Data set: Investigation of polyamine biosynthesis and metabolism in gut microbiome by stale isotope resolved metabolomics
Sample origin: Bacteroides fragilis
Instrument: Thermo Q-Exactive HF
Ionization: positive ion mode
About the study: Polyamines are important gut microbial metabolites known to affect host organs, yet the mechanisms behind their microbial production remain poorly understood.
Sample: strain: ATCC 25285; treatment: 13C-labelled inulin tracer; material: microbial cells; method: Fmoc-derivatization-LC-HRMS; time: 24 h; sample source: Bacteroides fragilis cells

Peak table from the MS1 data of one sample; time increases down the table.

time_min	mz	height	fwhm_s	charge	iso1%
12.02	136.815	1.7e6	20	-	-
12.02	136.812	1.7e6	19	-	-
12.02	847.345	1.5e6	10	2	98
12.02	574.220	1.3e6	13	-	-
12.02	566.734	8.3e5	10	-	-
12.04	649.340	1.2e6	9	1	48
12.05	590.302	3.3e6	10	1	44
12.05	631.328	1.8e6	4	1	51
12.05	293.608	1.4e6	10	2	19
12.05	604.317	9.1e5	8	-	-
12.06	543.571	1.0e6	12	-	-
12.07	840.362	1.0e6	9	-	-
12.07	547.180	9.3e5	11	-	-
12.07	550.984	9.3e5	13	-	-
12.08	585.215	5.6e6	27	-	-
12.08	839.359	1.1e6	16	-	-
12.08	304.870	1.0e6	9	-	-
12.09	450.430	1.3e6	9	1	38
12.09	292.263	8.0e5	15	-	-
12.11	328.285	1.8e6	21	1	22
12.11	857.565	1.0e6	16	1	71
12.12	83.061	5.1e6	4	1	4
12.12	163.098	9.6e5	4	-	-
12.12	574.721	9.1e5	15	-	-
12.12	151.098	7.7e5	7	-	-
12.14	83.061	5.1e6	2	1	4
12.14	124.087	4.6e6	6	-	-
12.14	123.079	1.4e6	4	-	-
12.14	128.118	8.7e5	8	-	-
12.14	99.056	8.5e5	4	-	-
12.15	85.077	8.1e6	5	-	-
12.15	101.071	1.8e6	8	-	-
12.16	299.258	3.7e6	14	1	22
12.16	526.519	1.6e6	12	1	47
12.17	423.362	7.1e6	9	1	36
12.17	586.218	2.3e6	29	-	-
12.17	547.986	9.4e5	4	-	-
12.21	449.341	1.5e6	22	-	-
12.21	387.138	1.5e6	9	1	34
12.21	352.357	1.2e6	20	-	-
